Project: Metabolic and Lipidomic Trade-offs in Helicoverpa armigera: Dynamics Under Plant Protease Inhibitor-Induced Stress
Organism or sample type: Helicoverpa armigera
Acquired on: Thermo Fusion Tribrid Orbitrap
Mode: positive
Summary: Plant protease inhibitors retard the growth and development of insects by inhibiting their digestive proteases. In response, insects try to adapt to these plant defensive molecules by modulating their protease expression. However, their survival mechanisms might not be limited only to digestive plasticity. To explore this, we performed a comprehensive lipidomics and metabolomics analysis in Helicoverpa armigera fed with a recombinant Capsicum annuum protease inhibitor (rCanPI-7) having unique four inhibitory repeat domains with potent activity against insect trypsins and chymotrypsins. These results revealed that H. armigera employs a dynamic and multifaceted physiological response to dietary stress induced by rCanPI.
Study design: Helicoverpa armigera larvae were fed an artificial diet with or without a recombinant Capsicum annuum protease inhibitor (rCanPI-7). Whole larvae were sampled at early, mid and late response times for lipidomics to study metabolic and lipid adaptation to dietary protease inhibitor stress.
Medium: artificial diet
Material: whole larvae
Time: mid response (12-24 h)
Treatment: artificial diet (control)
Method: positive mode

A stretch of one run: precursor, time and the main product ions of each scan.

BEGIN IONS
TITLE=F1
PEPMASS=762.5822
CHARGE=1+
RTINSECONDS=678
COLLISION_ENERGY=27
86.0959 45
184.0721 999
185.0756 459
186.0764 479
187.0798 110
END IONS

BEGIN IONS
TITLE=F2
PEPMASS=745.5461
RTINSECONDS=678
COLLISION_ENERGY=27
184.0721 999
604.5248 81
END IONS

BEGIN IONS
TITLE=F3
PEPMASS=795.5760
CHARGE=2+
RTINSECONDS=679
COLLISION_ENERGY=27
86.0960 55
146.9808 115
184.0721 999
601.5155 45
623.4968 275
624.5004 44
747.4887 167
784.5800 106
806.5616 221
807.5651 47
END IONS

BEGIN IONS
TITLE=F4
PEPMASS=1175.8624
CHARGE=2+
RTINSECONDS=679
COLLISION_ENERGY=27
86.0960 86
146.9808 136
173.4996 60
184.0721 999
185.0756 85
597.4825 52
623.4965 115
624.4998 109
721.4753 44
747.4881 87
748.4921 95
758.5649 41
759.5669 41
780.5463 77
781.5499 70
784.5788 78
785.5831 79
806.5615 147
807.5645 160
808.5676 58
END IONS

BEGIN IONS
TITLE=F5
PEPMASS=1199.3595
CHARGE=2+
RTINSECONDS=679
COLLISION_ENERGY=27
86.0960 139
146.9808 389
173.4948 74
173.5045 103
184.0725 48
601.5167 100
602.5196 54
623.4973 732
624.5004 440
625.5046 56
747.4890 637
748.4916 390
749.4931 58
806.5619 999
807.5655 685
808.5667 111
END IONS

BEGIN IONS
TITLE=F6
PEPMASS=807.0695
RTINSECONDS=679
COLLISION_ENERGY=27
86.0960 159
146.9809 684
601.5153 229
602.5189 45
623.4971 999
624.5004 198
747.4890 291
748.4925 68
END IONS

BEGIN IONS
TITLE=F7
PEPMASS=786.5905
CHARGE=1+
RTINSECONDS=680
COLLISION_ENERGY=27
184.0723 999
185.0755 238
186.0764 89
END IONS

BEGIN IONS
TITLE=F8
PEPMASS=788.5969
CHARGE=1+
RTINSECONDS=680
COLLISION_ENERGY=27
86.0960 42
184.0722 999
185.0757 413
186.0765 401
187.0799 91
603.5307 319
END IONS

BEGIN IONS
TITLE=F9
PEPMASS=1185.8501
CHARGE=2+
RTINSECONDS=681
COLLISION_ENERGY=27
86.0960 134
146.9808 389
173.4957 51
173.5050 46
184.0715 55
575.4994 58
597.4820 375
598.4852 124
601.5144 123
623.4969 657
624.5007 172
721.4720 311
722.4750 98
747.4885 551
748.4922 144
780.5464 529
781.5490 167
806.5618 999
807.5651 333
808.5676 44
END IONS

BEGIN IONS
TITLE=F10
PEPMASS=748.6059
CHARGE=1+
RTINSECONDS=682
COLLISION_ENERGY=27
184.0721 999
185.0755 163
END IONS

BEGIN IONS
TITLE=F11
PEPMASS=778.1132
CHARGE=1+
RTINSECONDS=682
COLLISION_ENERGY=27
86.0961 135
92.8611 71
107.9526 69
142.0779 79
146.9811 229
184.0723 999
185.0761 137
294.7661 83
297.1700 86
322.1314 77
345.2952 77
353.3749 85
406.4332 80
406.4745 83
570.7049 77
577.5198 99
592.5350 102
595.4658 166
597.5635 104
605.5480 186
637.5137 136
END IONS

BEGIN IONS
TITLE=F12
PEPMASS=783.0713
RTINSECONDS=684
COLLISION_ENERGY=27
184.0723 999
END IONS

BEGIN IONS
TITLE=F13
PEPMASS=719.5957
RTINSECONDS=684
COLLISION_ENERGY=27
95.0851 42
184.0722 94
577.5160 70
578.5190 999
END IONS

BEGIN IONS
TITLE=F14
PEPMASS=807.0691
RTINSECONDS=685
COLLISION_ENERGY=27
86.0960 164
146.9809 691
601.5151 238
602.5186 50
623.4969 999
624.5003 207
747.4888 281
748.4923 71
END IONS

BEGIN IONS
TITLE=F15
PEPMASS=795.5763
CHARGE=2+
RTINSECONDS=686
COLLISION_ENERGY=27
86.0960 62
146.9809 121
184.0721 999
601.5151 45
606.5494 47
612.5002 70
623.4969 228
624.5002 44
736.4928 55
747.4887 159
784.5804 95
806.5617 215
807.5656 53
END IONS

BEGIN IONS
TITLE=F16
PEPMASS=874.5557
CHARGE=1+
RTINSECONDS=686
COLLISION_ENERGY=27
86.0959 127
146.9808 456
184.0720 70
575.5004 42
577.5120 59
601.5151 272
623.4966 999
747.4890 617
806.5609 609
END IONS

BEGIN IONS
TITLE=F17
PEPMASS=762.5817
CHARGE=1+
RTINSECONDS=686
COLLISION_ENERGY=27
86.0960 44
184.0721 999
185.0757 419
186.0765 376
187.0799 85
577.5159 62
END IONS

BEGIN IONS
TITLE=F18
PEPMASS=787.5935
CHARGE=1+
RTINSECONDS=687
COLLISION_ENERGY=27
184.0722 999
185.0756 326
186.0764 232
END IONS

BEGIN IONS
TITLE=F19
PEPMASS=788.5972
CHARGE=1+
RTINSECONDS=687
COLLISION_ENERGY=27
86.0960 49
184.0721 999
185.0756 387
186.0764 363
187.0798 94
603.5307 403
END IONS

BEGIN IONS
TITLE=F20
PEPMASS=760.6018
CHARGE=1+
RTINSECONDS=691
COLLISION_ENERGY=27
184.0724 999
185.0754 234
186.0764 86
END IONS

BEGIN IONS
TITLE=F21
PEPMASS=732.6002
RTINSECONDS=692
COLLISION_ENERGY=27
184.0722 999
185.0756 186
186.0764 142
END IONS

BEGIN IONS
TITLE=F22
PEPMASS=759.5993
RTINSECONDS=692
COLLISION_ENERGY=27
184.0723 999
185.0754 124
END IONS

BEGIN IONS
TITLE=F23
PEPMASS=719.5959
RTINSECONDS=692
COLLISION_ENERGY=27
95.0851 41
184.0722 175
577.5158 70
578.5188 999
END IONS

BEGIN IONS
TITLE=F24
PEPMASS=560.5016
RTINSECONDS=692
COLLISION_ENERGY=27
173.5010 10
560.4976 999
END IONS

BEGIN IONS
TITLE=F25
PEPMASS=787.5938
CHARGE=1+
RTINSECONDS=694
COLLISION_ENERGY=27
184.0722 999
185.0757 338
186.0764 236
END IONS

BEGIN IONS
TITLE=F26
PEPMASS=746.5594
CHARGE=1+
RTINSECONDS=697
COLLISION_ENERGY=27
95.0851 48
184.0722 432
603.5311 84
604.5345 131
605.5376 999
END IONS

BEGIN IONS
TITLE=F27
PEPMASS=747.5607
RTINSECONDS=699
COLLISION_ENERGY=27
184.0722 999
606.5407 154
END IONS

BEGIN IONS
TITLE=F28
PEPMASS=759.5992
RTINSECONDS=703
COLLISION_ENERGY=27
184.0723 999
185.0754 125
END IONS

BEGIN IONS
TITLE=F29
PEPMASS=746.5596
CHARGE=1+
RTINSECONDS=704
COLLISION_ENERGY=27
95.0851 46
184.0722 452
603.5311 87
604.5345 125
605.5376 999
END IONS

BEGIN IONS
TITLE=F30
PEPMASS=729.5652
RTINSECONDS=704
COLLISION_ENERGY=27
184.0722 999
END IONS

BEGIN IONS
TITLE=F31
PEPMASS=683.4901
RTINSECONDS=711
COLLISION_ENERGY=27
441.2066 60
496.2659 186
497.2689 557
498.2719 536
552.3283 125
553.3313 639
554.3342 999
609.3937 278
610.3966 966
666.4590 417
END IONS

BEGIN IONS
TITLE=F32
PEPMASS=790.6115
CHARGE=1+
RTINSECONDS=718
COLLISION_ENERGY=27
86.0960 44
184.0721 999
185.0755 420
186.0764 408
187.0798 91
605.5457 63
END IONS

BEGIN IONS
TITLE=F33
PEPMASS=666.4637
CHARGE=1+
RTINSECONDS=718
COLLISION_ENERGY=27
440.2036 92
441.2064 202
442.2095 119
495.2627 47
496.2657 335
497.2689 999
498.2719 995
552.3282 104
553.3314 512
554.3342 913
609.3939 118
610.3967 361
666.4584 70
END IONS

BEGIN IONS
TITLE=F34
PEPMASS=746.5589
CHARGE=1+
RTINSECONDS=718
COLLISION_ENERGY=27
95.0850 57
184.0721 489
427.2484 101
603.5305 55
604.5341 83
605.5405 999
END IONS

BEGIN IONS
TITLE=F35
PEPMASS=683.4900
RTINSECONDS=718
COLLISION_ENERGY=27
441.2072 54
496.2660 196
497.2689 536
498.2717 491
552.3280 127
553.3314 608
554.3342 999
609.3939 295
610.3967 939
615.4915 179
666.4587 452
END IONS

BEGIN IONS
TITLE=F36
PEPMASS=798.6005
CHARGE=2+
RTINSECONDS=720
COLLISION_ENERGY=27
146.9808 45
184.0721 999
625.5125 63
626.5160 50
749.5043 45
750.5080 42
798.6006 54
808.5781 47
809.5809 57
END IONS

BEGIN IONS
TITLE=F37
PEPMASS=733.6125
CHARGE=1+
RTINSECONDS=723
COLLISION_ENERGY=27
184.0722 999
185.0755 219
186.0763 88
END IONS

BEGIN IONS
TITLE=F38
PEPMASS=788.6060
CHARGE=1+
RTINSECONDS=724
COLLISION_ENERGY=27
184.0724 999
185.0754 238
186.0764 88
END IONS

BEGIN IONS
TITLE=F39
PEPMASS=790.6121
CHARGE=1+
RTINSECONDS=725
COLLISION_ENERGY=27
86.0960 44
184.0721 999
185.0756 417
186.0764 420
187.0798 99
605.5454 48
END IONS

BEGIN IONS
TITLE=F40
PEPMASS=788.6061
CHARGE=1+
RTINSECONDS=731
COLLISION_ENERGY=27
184.0724 999
185.0754 247
186.0764 92
END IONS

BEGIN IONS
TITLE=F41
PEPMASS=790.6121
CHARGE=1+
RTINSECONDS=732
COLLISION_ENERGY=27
86.0960 45
184.0721 999
185.0756 413
186.0764 420
187.0798 100
605.5459 56
END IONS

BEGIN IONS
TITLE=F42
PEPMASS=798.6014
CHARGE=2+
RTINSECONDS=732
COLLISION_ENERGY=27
86.0960 46
146.9808 56
184.0721 999
185.0756 43
600.5677 41
615.5515 40
625.5121 65
626.5154 64
657.5773 559
739.5391 96
749.5037 45
750.5071 49
798.6053 103
808.5776 57
809.5809 70
END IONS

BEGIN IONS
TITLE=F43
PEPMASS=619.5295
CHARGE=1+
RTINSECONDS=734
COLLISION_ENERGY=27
81.0695 220
83.0851 173
95.0850 357
97.1007 202
109.1006 207
111.1164 106
121.1005 175
123.1160 183
135.1161 206
137.1317 102
147.1161 92
149.1315 125
261.2193 107
263.2348 130
337.2713 521
339.2868 608
341.3024 153
509.4681 110
527.4787 452
545.4897 268
601.5151 999
619.5311 659
END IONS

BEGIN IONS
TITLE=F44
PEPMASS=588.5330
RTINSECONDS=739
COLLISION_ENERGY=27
173.5018 15
588.5289 999
END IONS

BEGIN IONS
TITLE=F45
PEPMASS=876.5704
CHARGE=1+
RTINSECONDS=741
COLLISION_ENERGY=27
86.0960 124
146.9808 390
603.5306 205
625.5124 999
749.5042 637
808.5772 693
END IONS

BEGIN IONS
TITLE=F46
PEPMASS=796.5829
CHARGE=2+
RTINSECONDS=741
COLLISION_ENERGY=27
86.0960 168
146.9808 510
173.4984 52
184.0720 808
591.5308 218
613.5121 837
625.5143 49
626.5142 41
737.5047 846
783.5628 38
796.5743 999
809.5789 44
END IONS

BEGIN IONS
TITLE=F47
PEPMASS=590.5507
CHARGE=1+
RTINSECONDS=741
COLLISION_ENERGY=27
206.1889 440
220.2045 106
234.2199 999
572.5362 347
590.5434 855
END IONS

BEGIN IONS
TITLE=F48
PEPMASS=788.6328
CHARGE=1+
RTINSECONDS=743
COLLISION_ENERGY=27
184.0723 999
185.0754 225
186.0763 81
END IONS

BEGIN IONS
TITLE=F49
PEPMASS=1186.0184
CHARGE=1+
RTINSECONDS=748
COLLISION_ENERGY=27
591.4919 460
617.5072 999
END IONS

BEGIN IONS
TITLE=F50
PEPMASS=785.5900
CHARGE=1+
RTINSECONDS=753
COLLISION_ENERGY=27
184.0721 999
185.0756 115
END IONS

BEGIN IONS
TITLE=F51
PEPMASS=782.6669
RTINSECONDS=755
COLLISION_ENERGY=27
146.9808 45
184.0721 999
599.4977 58
END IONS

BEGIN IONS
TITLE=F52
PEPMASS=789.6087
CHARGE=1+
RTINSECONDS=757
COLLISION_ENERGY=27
184.0724 999
185.0754 123
END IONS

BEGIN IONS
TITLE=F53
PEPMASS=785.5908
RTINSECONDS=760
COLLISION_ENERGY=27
146.9808 48
184.0721 999
185.0756 109
END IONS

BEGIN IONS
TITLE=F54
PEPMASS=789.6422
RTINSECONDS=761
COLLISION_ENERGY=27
184.0724 999
185.0753 121
END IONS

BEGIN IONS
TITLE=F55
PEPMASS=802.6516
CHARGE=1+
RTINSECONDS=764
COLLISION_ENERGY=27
184.0721 999
185.0755 144
END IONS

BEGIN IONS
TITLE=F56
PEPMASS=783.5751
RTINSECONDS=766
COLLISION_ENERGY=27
86.0959 55
146.9808 70
184.0720 999
185.0756 126
600.5018 56
600.5580 123
724.5505 95
END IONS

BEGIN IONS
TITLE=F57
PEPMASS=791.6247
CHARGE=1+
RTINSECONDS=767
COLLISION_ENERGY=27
184.0722 999
185.0756 330
186.0764 218
END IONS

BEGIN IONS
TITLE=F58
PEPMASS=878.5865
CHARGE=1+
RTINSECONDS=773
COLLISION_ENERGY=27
86.0960 135
95.0848 44
146.9809 558
277.2138 51
547.4689 56
549.4829 111
605.5454 242
627.5281 999
633.5044 64
751.5196 757
810.5930 956
END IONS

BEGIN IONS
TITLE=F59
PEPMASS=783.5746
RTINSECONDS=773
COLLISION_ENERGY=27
86.0959 53
146.9808 47
184.0721 999
185.0756 115
600.5579 110
724.5502 87
END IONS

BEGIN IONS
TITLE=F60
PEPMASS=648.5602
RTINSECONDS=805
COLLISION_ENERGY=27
147.1160 100
291.1126 93
347.1749 259
348.1784 225
385.2267 97
386.2304 118
441.2892 514
442.2925 999
592.3963 356
END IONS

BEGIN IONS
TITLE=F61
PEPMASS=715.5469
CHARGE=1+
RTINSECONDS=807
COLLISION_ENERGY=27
90.9762 42
647.5543 999
END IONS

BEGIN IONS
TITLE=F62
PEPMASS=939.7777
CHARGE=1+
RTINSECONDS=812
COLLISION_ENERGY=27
335.2171 51
337.2325 841
603.5317 65
615.4935 42
641.5084 108
642.5159 56
655.4841 147
657.5013 999
657.5623 42
659.5191 106
END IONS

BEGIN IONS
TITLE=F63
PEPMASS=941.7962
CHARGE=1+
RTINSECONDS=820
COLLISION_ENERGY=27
81.0695 125
230.8432 84
282.3128 100
337.2328 999
407.2465 125
407.2813 97
407.3111 103
600.5017 217
616.4992 135
628.5310 90
628.8220 92
643.5268 104
644.5309 351
656.4881 100
657.5034 985
658.5086 154
659.5156 582
END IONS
